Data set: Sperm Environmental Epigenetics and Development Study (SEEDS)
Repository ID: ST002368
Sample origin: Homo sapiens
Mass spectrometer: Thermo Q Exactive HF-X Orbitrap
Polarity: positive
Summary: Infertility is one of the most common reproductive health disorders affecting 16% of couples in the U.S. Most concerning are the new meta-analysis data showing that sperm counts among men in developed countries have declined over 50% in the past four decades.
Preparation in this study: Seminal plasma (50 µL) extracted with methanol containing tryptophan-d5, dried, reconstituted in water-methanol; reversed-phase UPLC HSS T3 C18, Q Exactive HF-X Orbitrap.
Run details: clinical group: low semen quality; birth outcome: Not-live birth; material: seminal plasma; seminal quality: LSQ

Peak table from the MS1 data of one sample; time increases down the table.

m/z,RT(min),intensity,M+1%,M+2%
147.966,1.67,3.4e5,-,-
191.055,1.69,1.6e6,-,-
185.042,1.69,4.9e5,-,-
207.032,1.69,3.4e5,-,-
200.128,1.71,1.3e7,11,-
215.016,1.71,9.7e6,7,-
365.167,1.71,4.7e6,35,-
129.139,1.71,4.7e6,-,-
178.655,1.71,3.8e6,-,-
344.059,1.71,3.5e6,-,-
322.077,1.71,3.4e6,-,-
343.994,1.71,3.2e6,-,-
284.074,1.71,2.5e6,-,-
244.079,1.71,2.4e6,-,-
395.117,1.71,2.0e6,-,-
213.037,1.71,1.4e6,-,-
192.102,1.71,9.5e5,-,-
240.104,1.71,6.8e5,-,-
374.139,1.71,5.4e5,-,-
230.186,1.74,1.8e7,-,-
264.050,1.74,1.5e7,-,-
115.039,1.74,8.7e6,-,-
96.008,1.74,8.4e6,-,-
345.002,1.74,6.3e6,-,-
329.029,1.74,6.3e6,-,-
114.032,1.74,4.7e6,-,-
368.156,1.74,4.1e6,-,-
241.155,1.74,3.6e6,14,-
97.029,1.74,3.4e6,-,-
133.050,1.74,3.2e6,-,-
261.088,1.74,1.5e6,-,-
102.128,1.74,1.1e6,-,-
283.033,1.74,9.7e5,-,-
126.128,1.74,8.2e5,-,-
224.113,1.74,3.5e5,-,-
160.076,1.74,3.4e5,-,-
139.003,1.76,1.1e7,-,-
255.095,1.76,1.0e7,-,-
182.067,1.76,7.9e6,-,-
86.095,1.76,7.7e6,-,-
187.108,1.76,3.5e6,-,-
356.302,1.76,3.3e6,26,-
202.119,1.76,1.2e6,-,-
262.129,1.76,1.0e6,-,-
213.123,1.76,9.6e5,-,-
295.807,1.76,8.8e5,-,-
142.086,1.76,6.8e5,-,-
133.099,1.78,1.6e7,-,-
273.648,1.78,1.3e7,19,-
263.196,1.78,8.6e6,15,-
87.094,1.78,5.1e6,-,-
115.075,1.78,4.6e6,-,-
138.055,1.78,1.1e6,-,-
70.073,1.78,1.1e6,-,-
97.065,1.78,1.0e6,-,-
127.087,1.78,6.5e5,-,-
226.069,1.78,5.2e5,-,-
344.174,1.80,4.8e6,-,-
470.186,1.80,4.3e6,-,-
236.060,1.80,3.2e6,-,-
366.116,1.80,1.8e6,-,-
453.171,1.80,1.3e6,-,-
236.998,1.80,7.8e5,-,-
360.910,1.80,6.5e5,-,-
249.054,1.80,5.7e5,-,-
136.022,1.80,5.5e5,-,-
194.045,1.80,4.5e5,-,-
301.058,1.80,3.9e5,-,-
125.071,1.80,3.6e5,-,-
133.099,1.82,8.9e6,-,-
135.011,1.82,4.1e6,-,-
234.109,1.82,7.4e5,-,-
157.013,1.85,8.9e6,14,-
344.134,1.85,6.4e6,19,-
326.123,1.85,3.4e6,-,-
243.579,1.85,3.0e6,-,-
194.085,1.85,1.6e6,-,-
224.606,1.85,4.7e5,-,-
115.112,1.85,4.0e5,-,-
331.161,1.87,1.5e7,25,-
197.006,1.87,1.4e7,-,-
118.123,1.87,1.2e7,-,-
111.008,1.87,8.8e6,4,-
240.109,1.87,5.5e6,-,-
132.066,1.87,4.9e6,-,-
127.037,1.87,4.6e6,-,-
359.156,1.87,3.1e6,-,-
87.044,1.87,2.4e6,-,-
307.083,1.87,2.1e6,-,-
262.091,1.87,2.0e6,-,-
274.948,1.87,1.9e6,-,-
315.646,1.87,1.8e6,-,-
230.981,1.87,1.5e6,-,-
189.040,1.87,1.4e6,-,-
171.029,1.87,1.1e6,-,-
248.992,1.87,7.2e5,-,-
125.023,1.87,4.4e5,-,-
117.091,1.87,3.9e5,-,-
100.084,1.87,3.6e5,-,-
473.715,1.90,4.6e6,45,-
